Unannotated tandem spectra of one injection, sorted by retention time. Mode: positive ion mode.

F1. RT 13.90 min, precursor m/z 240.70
main peaks (20-100%) | 163.9839, 148.9606, 196.0610, 218.0289
other peaks (0-20%) | 165.9800, 164.9849, 150.9579, 85.9720, 149.9622, 168.9139, 86.0959, 84.9585, 174.0047, 100.0744

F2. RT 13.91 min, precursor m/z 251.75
main peaks (20-100%) | 170.9141, 196.0614, 218.0295, 168.9140, 153.8910, 172.9104, 134.9440, 234.0064, 155.8901, 119.9155, 174.0033
other peaks (0-20%) | 100.0745, 219.0308, 220.0276, 174.9073, 157.8877, 120.9218, 121.9107, 114.0895, 136.9338, 90.9022, 189.9814, 152.0369, 92.9010, 124.9994, 130.9527, 122.9187, 197.0641, 176.0001, 104.9289, 169.9156, 175.0031, 79.0206

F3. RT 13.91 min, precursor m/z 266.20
main peaks (20-100%) | 120.0794, 72.0805, 116.0691
other peaks (0-20%) | 55.0542, 166.0843, 70.0646, 103.0530, 196.0611, 121.0819, 58.0650, 101.9485, 133.9458

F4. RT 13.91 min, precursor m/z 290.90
main peaks (20-100%) | 136.0735, 218.0330, 196.0616, 86.0955, 143.1161, 279.1654, 116.0692, 136.9648, 133.9462, 136.9189, 241.1498, 70.0647, 151.9409
other peaks (0-20%) | 72.0802, 118.9218, 138.9621, 138.0896, 119.0476, 214.9777, 157.1310, 189.1195, 91.0539, 120.0789, 188.0679, 220.0290, 219.0330, 138.9128, 153.9350, 132.0997, 174.9484, 100.0747, 197.9328, 216.9740, 193.1318, 135.9447, 114.0902

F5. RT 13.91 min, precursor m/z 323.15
main peaks (20-100%) | 196.0609, 163.9835, 218.0304, 179.9607, 152.9429, 234.0072, 116.0688, 251.9794, 249.9786, 187.1407, 170.9143, 120.0788, 172.9108, 188.0674, 241.9953
other peaks (0-20%) | 86.0954, 154.9400, 296.0444, 70.0644, 253.9758, 165.9809, 101.9493, 148.9597, 100.0742, 173.0900, 219.0305, 130.0622, 164.9843, 146.0572, 220.0281, 144.0995, 173.1259, 209.1255, 114.0899, 197.0641, 72.0796

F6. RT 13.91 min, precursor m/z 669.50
main peaks (20-100%) | 196.0618, 234.0148, 413.0847, 218.0391
other peaks (0-20%) | 429.0636, 265.1513, 391.1152, 263.1351, 116.0694, 447.0329, 445.0338, 414.0862, 415.0811, 624.1152, 296.0427, 608.1374, 72.0805, 197.0646, 166.0838, 86.0955, 120.0794, 251.9790, 136.0738, 460.2039, 255.9980, 449.0290, 198.0594, 249.9795, 236.0141, 271.9721

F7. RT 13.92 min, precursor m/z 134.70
main peaks (20-100%) | 58.9875, 62.9891, 82.9908, 74.9764, 50.9718
other peaks (0-20%) | 81.9890, 72.9366, 75.9796, 101.9968, 84.9589, 73.9745, 57.9342, 85.9608, 102.9686, 78.0117, 104.9663, 55.9337, 103.9703, 61.0103, 86.9555, 64.9849, 62.0169, 103.9943, 86.9715, 63.9937, 59.9856

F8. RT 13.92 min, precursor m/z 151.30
main peaks (20-100%) | 72.9366, 57.9340, 102.9287, 59.9287
other peaks (0-20%) | 87.9046, 55.9338, 62.9891, 61.0097, 74.9354, 135.0278, 71.9284, 120.9242, 117.9139, 61.9264, 116.9059, 132.9373, 130.9501, 100.9100, 135.9466, 139.9378, 62.0167, 84.9566, 119.9130, 137.9405, 103.9383, 135.9272

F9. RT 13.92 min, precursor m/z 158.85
main peaks (20-100%) | 79.0206, 63.9972
other peaks (0-20%) | 61.0101, 119.9156, 58.0642, 62.9889, 120.9229, 135.9457, 81.0167, 57.9337

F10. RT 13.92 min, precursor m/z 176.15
main peaks (20-100%) | 101.0018, 134.9542, 79.0203
other peaks (0-20%) | 56.9418, 172.1102, 57.9343, 101.9192, 72.9373, 55.9351, 102.9271, 101.9972, 120.9214, 70.0641, 119.9181, 61.0098, 92.0485, 63.9955, 121.9103, 118.9238, 58.9863, 138.0515, 100.9128, 135.9461, 94.8973, 157.0844

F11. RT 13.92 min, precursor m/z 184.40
main peaks (20-100%) | 174.0043
other peaks (0-20%) | 130.9502, 79.0202, 108.0294, 102.9682, 119.0004, 175.0052, 100.0751, 84.9573, 100.9895, 181.9548, 103.9392, 56.0503, 102.9105, 179.0053, 70.0643

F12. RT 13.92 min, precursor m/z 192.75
main peaks (20-100%) | 100.0748, 114.0900, 70.0646
other peaks (0-20%) | 189.9821, 152.0354, 56.0490, 176.0006, 118.9226, 108.0094, 175.0057, 174.0041, 79.0202, 119.9169, 86.0587, 87.0666, 72.9362, 100.9130, 61.0101, 57.0564

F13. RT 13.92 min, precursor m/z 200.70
main peaks (20-100%) | 197.0623, 100.0737, 198.0572, 135.9459, 101.0771, 120.9209, 119.9147, 57.9335, 79.0197, 137.9420, 70.0627
other peaks (0-20%) | 163.9554, 72.9350, 56.0484, 59.9296, 114.0899, 122.9171, 115.0928, 165.9476, 118.9182, 105.8975, 61.0100, 71.0678, 191.9339, 87.0662, 134.9185, 195.9962, 121.9101, 116.9078, 154.0306, 103.9225, 100.9870, 125.9870, 101.9161, 150.9485, 148.9301

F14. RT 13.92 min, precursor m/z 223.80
main peaks (20-100%) | 103.0049, 146.9938, 142.9908
other peaks (0-20%) | 105.0014, 104.0061, 127.9684, 148.9893, 147.9929, 100.9891, 79.0202, 196.0592, 130.9599, 128.9424, 87.9828, 205.9566, 174.0020

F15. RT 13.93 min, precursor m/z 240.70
main peaks (20-100%) | 163.9839, 148.9610, 196.0609, 218.0303
other peaks (0-20%) | 165.9816, 164.9857, 150.9582, 85.9717, 149.9609, 84.9581, 174.0048, 168.9150, 100.0737

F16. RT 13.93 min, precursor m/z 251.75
main peaks (20-100%) | 170.9137, 196.0612, 218.0299, 168.9147, 153.8917, 172.9106, 234.0085, 134.9476, 155.8896, 119.9160, 174.0045
other peaks (0-20%) | 157.8868, 174.9095, 100.0739, 121.9115, 220.0266, 120.9229, 219.0314, 136.9336, 114.0903, 124.9994, 152.0351, 197.0630, 122.9168, 189.9812, 169.9154, 130.9550, 90.9014, 92.8994, 104.9289, 79.0195, 70.0640, 152.8938, 176.0016

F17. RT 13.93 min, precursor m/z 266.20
main peaks (20-100%) | 72.0814, 120.0798, 55.0544
other peaks (0-20%) | 116.0696, 166.0839, 103.0535, 121.0823, 58.0649, 70.0646, 196.0615

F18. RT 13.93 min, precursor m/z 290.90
main peaks (20-100%) | 218.0332, 143.1153, 196.0616, 136.0737, 279.1667, 86.0956, 72.0801, 136.9637, 116.0686, 136.9194, 133.9457, 151.9409, 70.0644, 138.0885, 118.9203, 189.1201, 138.9612, 241.1509, 120.0793
other peaks (0-20%) | 157.1311, 214.9779, 132.0993, 193.1292, 220.0283, 153.9370, 174.9486, 100.0746, 219.0318, 138.9142, 118.9083, 171.1101, 197.9333, 135.9446, 233.1612, 91.0532, 134.9398

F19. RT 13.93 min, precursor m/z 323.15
main peaks (20-100%) | 196.0613, 163.9840, 218.0316, 179.9607, 152.9431, 234.0068, 251.9788, 116.0689, 249.9792, 188.0673, 170.9146, 187.1421, 120.0787, 172.9112
other peaks (0-20%) | 154.9396, 253.9752, 70.0647, 101.9487, 86.0953, 241.9969, 130.0636, 296.0432, 100.0746, 146.0576, 148.9604, 220.0295, 173.0893, 114.0893, 164.9849, 165.9809, 173.1255, 219.0310, 132.0793, 134.9394, 197.0630, 72.0801

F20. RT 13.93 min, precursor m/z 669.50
main peaks (20-100%) | 196.0618, 234.0149, 413.0849, 265.1511, 218.0387, 429.0622
other peaks (0-20%) | 391.1149, 72.0805, 166.0845, 263.1353, 447.0323, 116.0694, 445.0313, 414.0866, 415.0821, 120.0793, 460.2049, 296.0428, 624.1127, 197.0646, 608.1373, 251.9804, 86.0956, 297.1759, 255.9971, 249.9800, 271.9715, 201.1204, 198.0584, 266.1534, 236.0128

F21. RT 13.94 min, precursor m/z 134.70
main peaks (20-100%) | 58.9876, 62.9894, 82.9912, 74.9766, 50.9720, 81.9893
other peaks (0-20%) | 72.9363, 84.9577, 101.9964, 75.9796, 102.9686, 85.9606, 73.9732, 86.9556, 57.9342, 78.0130, 62.0176, 55.9338, 61.0101, 102.9970, 64.9850, 104.9663, 103.9932, 103.9676, 91.0023, 116.9075, 86.9713, 56.9650

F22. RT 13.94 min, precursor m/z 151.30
main peaks (20-100%) | 72.9366, 57.9345
other peaks (0-20%) | 102.9288, 87.9048, 59.9291, 55.9335, 62.9898, 74.9337, 61.0106, 117.9116, 61.9263, 130.9495, 71.9278, 135.0282, 132.9385, 100.9097, 62.0172, 84.0420, 135.9464, 120.9224, 135.9257, 121.9101, 116.9050, 122.9167, 56.0481

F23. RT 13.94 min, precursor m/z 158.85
main peaks (20-100%) | 79.0206, 63.9972
other peaks (0-20%) | 61.0098, 119.9165, 58.0644, 62.9885, 120.9223, 57.9337, 62.0182, 135.9439

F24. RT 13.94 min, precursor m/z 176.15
main peaks (20-100%) | 101.0016, 134.9529, 79.0216, 172.1088
other peaks (0-20%) | 101.9203, 72.9356, 56.9408, 102.9264, 101.9990, 55.9340, 135.9511, 132.9373, 57.9347, 58.9872, 138.0525, 70.0631, 173.1107, 157.0863, 61.0107, 118.9209, 121.9096, 120.9203

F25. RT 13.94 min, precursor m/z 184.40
main peaks (20-100%) | 174.0048, 130.9508
other peaks (0-20%) | 79.0204, 119.0000, 102.9677, 108.0275, 175.0086, 84.9586, 181.9512, 56.0492, 100.9911, 91.0520, 102.9132, 179.0005, 103.9395, 100.0735, 61.0098, 176.0023, 101.9953, 136.0734, 180.0609

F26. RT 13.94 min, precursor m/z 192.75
main peaks (20-100%) | 100.0745, 114.0906, 70.0649
other peaks (0-20%) | 189.9809, 152.0347, 56.0490, 176.0032, 118.9240, 174.0049, 119.9172, 108.0085, 87.0670, 79.0207, 175.0057, 100.9127, 72.9360, 57.0569, 61.0104, 86.0593

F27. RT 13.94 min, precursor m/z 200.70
main peaks (20-100%) | 197.0627, 198.0584, 100.0742, 135.9451, 101.0783, 57.9336, 120.9216, 70.0643, 79.0195, 119.9169, 137.9419, 115.0908, 163.9516
other peaks (0-20%) | 56.0484, 59.9295, 72.9361, 114.0904, 122.9184, 165.9461, 71.0690, 61.0103, 134.9169, 121.9106, 150.9480, 107.8949, 195.9980, 102.9114, 102.9271, 105.8999, 148.9307, 57.0540, 134.9547, 176.0056, 62.0177, 132.9387, 100.9892

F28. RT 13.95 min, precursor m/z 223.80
main peaks (20-100%) | 103.0051, 146.9933
other peaks (0-20%) | 142.9900, 104.0049, 105.0029, 196.0637, 148.9903, 147.9944, 87.9808, 79.0206, 130.9582, 128.9431, 100.9900, 127.9668, 174.9509, 120.0795

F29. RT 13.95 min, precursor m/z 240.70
main peaks (20-100%) | 163.9841, 148.9603, 196.0611, 218.0314
other peaks (0-20%) | 165.9806, 150.9574, 164.9844, 85.9722, 84.9587, 149.9603, 86.0958, 174.0049, 168.9137, 162.9713, 100.0743

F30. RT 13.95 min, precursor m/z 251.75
main peaks (20-100%) | 170.9143, 196.0614, 168.9148, 218.0308, 153.8914, 172.9102, 134.9468, 234.0064, 155.8897, 119.9153, 174.0050
other peaks (0-20%) | 100.0753, 220.0266, 120.9235, 219.0322, 121.9105, 157.8865, 174.9071, 136.9341, 124.9988, 114.0891, 189.9817, 90.9019, 104.9285, 152.0350, 122.9178, 197.0648, 175.0038, 130.9527, 92.9001, 79.0202, 169.9131, 70.0651, 154.8923, 176.0010, 179.9609

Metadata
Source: Brachypodium distachyon
Instrument: TripleTOF 6600
Preparation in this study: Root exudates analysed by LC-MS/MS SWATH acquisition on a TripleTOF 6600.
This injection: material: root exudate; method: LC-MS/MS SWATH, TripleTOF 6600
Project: Brachypodium distachyon root exudates and untargeted metabolomics
